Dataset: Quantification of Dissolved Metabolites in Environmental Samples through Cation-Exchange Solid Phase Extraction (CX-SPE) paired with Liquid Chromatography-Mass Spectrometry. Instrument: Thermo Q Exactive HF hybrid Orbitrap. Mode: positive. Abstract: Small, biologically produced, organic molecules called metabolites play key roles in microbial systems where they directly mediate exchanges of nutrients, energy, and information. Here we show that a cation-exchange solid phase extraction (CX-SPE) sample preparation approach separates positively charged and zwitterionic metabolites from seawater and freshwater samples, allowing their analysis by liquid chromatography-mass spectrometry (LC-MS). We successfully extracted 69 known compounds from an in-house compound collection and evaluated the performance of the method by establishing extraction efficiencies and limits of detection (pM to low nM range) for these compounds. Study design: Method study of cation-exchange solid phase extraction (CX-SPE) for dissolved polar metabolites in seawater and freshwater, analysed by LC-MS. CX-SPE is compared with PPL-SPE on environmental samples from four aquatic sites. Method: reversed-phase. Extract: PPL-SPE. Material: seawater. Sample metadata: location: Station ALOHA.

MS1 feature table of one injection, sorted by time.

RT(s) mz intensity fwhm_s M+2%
61 101.071 8.0e4 2 -
61 144.102 7.6e4 3 -
61 282.170 6.9e4 3 -
61 240.159 3.2e5 4 -
61 197.128 1.8e5 3 -
61 158.154 1.4e5 3 -
61 120.056 1.3e5 2 -
61 332.098 9.6e4 21 -
61 234.097 7.5e4 3 -
61 228.106 6.4e4 2 -
61 261.094 3.8e5 2 -
61 135.065 1.7e5 2 -
61 302.087 1.6e5 12 -
61 287.110 1.3e5 2 -
61 239.113 1.2e5 2 -
61 103.039 1.1e5 2 -
61 404.119 9.5e4 4 -
61 362.108 9.5e4 12 -
61 180.066 9.3e4 3 -
61 195.076 7.0e4 2 -
61 93.045 4.1e5 2 -
61 154.086 2.5e5 7 -
61 222.124 2.1e5 2 -
61 286.165 2.0e5 3 -
61 284.170 1.3e5 3 -
61 159.149 1.2e5 1 -
61 227.139 9.4e4 9 -
61 319.157 8.8e4 1 -
61 176.092 8.4e4 2 -
61 185.154 8.4e4 25 -
61 286.140 8.3e4 5 -
61 163.039 8.1e4 2 -
61 278.139 8.1e4 3 -
61 402.103 7.0e4 3 -
61 344.134 6.5e4 3 -
62 252.123 2.4e5 10 -
62 355.114 2.3e5 17 -
62 341.134 1.9e5 20 -
62 174.112 1.5e5 7 -
62 222.134 1.1e5 2 -
62 249.100 9.2e4 2 -
62 193.134 8.9e4 4 -
62 336.129 7.8e4 3 -
62 256.082 7.3e4 3 -
62 173.081 7.0e4 2 -
62 298.092 6.9e4 3 -
62 365.228 6.9e4 2 -
62 418.134 6.5e4 2 -
62 218.975 4.0e5 28 -
62 186.149 2.4e5 2 -
62 228.159 1.7e5 3 -
62 274.140 1.4e5 2 -
62 316.103 1.2e5 33 -
62 187.060 1.1e5 2 -
62 331.100 1.1e5 2 -
62 321.202 9.5e4 2 -
62 162.112 9.1e4 2 -
62 122.097 7.5e4 3 -
62 384.140 7.3e4 2 -
62 185.081 7.2e4 3 -
62 323.218 2.8e5 3 -
62 145.097 1.3e5 3 -
62 129.102 1.1e5 1 -
62 160.039 9.0e4 6 -
62 93.070 8.3e4 3 -
62 251.139 8.0e4 2 -
63 302.181 3.9e5 3 -
63 261.145 3.1e5 3 -
63 181.097 2.9e5 3 -
63 299.071 2.7e5 2 -
63 289.126 2.2e5 3 -
63 330.212 2.1e5 4 -
63 268.104 1.6e5 2 -
63 183.076 1.6e5 3 -
63 141.034 1.6e5 2 -
63 141.047 1.4e5 4 -
63 260.001 1.3e5 15 -
63 249.133 9.3e4 2 -
63 127.039 8.4e4 4 -
63 238.144 1.5e5 11 -
63 179.081 1.5e5 3 -
63 144.066 1.2e5 12 -
63 179.118 1.1e5 2 -
63 263.139 9.4e4 3 -
63 477.216 4.6e5 3 -
63 99.044 3.1e5 4 -
63 135.055 1.5e5 2 -
63 243.170 1.1e5 2 -
63 308.140 8.3e4 2 -
64 186.956 4.5e5 8 -
64 184.986 3.7e5 2 -
64 152.071 3.5e5 3 -
64 176.972 3.1e5 142 -
64 171.993 3.0e5 6 -
64 148.977 2.3e5 116 -
64 215.102 1.7e5 2 -
64 153.055 1.6e5 41 -
64 304.103 1.1e5 16 -
64 196.028 9.2e4 2 -
64 416.249 7.8e4 2 -
64 199.988 4.5e5 13 -
64 139.988 3.0e5 4 -
64 115.964 2.9e5 3 -
64 128.951 2.2e5 197 -
64 112.018 2.2e5 2 -
64 156.991 2.1e5 4 -
64 264.108 1.9e5 3 -
64 114.972 1.6e5 150 -
64 239.103 1.6e5 15 -
64 348.163 1.5e5 2 -
64 117.960 1.2e5 3 -
64 116.972 1.2e5 4 -
64 338.181 1.1e5 2 -
64 146.154 1.1e5 2 -
64 326.181 1.1e5 2 -
64 230.085 1.0e5 13 -
64 141.983 9.8e4 2 -
64 416.119 9.6e4 34 -
64 366.130 8.5e4 6 -
64 213.924 8.4e4 2 -
64 177.112 4.6e5 2 -
64 117.041 4.3e5 24 -
64 233.079 3.9e5 2 -
64 279.075 2.6e5 2 -
64 91.055 2.3e5 13 -
64 291.191 2.0e5 2 -
64 186.112 1.9e5 8 -
64 187.094 1.9e5 2 -
64 339.119 1.8e5 35 -
64 137.552 1.6e5 2 -
64 126.044 1.5e5 2 -
64 277.098 1.3e5 9 -
64 113.024 1.2e5 2 -
64 236.985 1.1e5 28 -
64 180.990 1.1e5 3 -
64 121.065 1.1e5 65 -
64 293.113 1.0e5 31 -
64 293.149 9.2e4 2 -
64 328.139 8.9e4 4 -
64 314.087 8.7e4 9 -
64 124.112 8.5e4 2 -
64 322.150 8.5e4 4 -
64 402.139 8.2e4 2 -
64 183.102 7.8e4 2 -
65 133.086 5.5e5 2 -
65 221.084 5.4e5 2 -
65 127.058 2.8e5 2 -
65 202.071 2.2e5 9 -
65 215.028 1.7e5 2 -
65 244.082 1.3e5 14 -
65 156.065 1.1e5 8 -
65 192.062 9.3e4 11 -
65 124.087 8.0e4 8 -
65 191.091 5.2e5 3 -
65 130.069 4.5e5 2 -
65 228.059 3.9e5 2 -
65 233.038 3.1e5 2 -
65 138.566 3.0e5 2 -
65 232.081 3.0e5 2 -
65 113.065 2.9e5 2 -
65 191.075 2.9e5 1 -
65 142.086 2.7e5 6 -
65 126.042 2.5e5 2 -
65 132.072 2.5e5 2 -
65 272.027 2.4e5 2 -
65 114.049 2.3e5 2 -
65 179.567 2.2e5 1 -
65 269.086 1.8e5 2 -
65 144.052 1.6e5 2 -
65 367.114 1.5e5 30 -
65 114.534 1.4e5 2 -
65 135.548 1.3e5 2 -
65 167.070 1.2e5 13 -
65 287.052 1.2e5 1 -
65 246.070 1.2e5 1 -
65 296.149 1.2e5 14 -
65 237.060 1.2e5 2 -
65 308.016 1.1e5 2 -
65 103.039 1.1e5 2 -
65 340.103 1.0e5 12 -
65 376.124 1.0e5 45 -
65 181.072 9.9e4 2 -
65 173.081 9.4e4 3 -
65 351.119 9.1e4 39 -
65 411.140 8.7e4 4 -
65 401.119 8.5e4 4 -
65 272.076 8.4e4 5 -
65 334.150 8.4e4 40 -
65 402.103 8.1e4 9 -
65 155.993 6.8e4 3 -
65 123.539 4.0e5 2 -
65 199.180 2.9e5 3 -
65 300.202 2.6e5 3 -
65 110.522 1.5e5 9 -
65 328.103 1.3e5 35 -
65 321.152 1.3e5 1 -
65 109.023 1.1e5 9 -
65 246.025 8.9e4 1 -
66 163.096 3.2e5 2 -
66 212.114 3.1e5 2 -
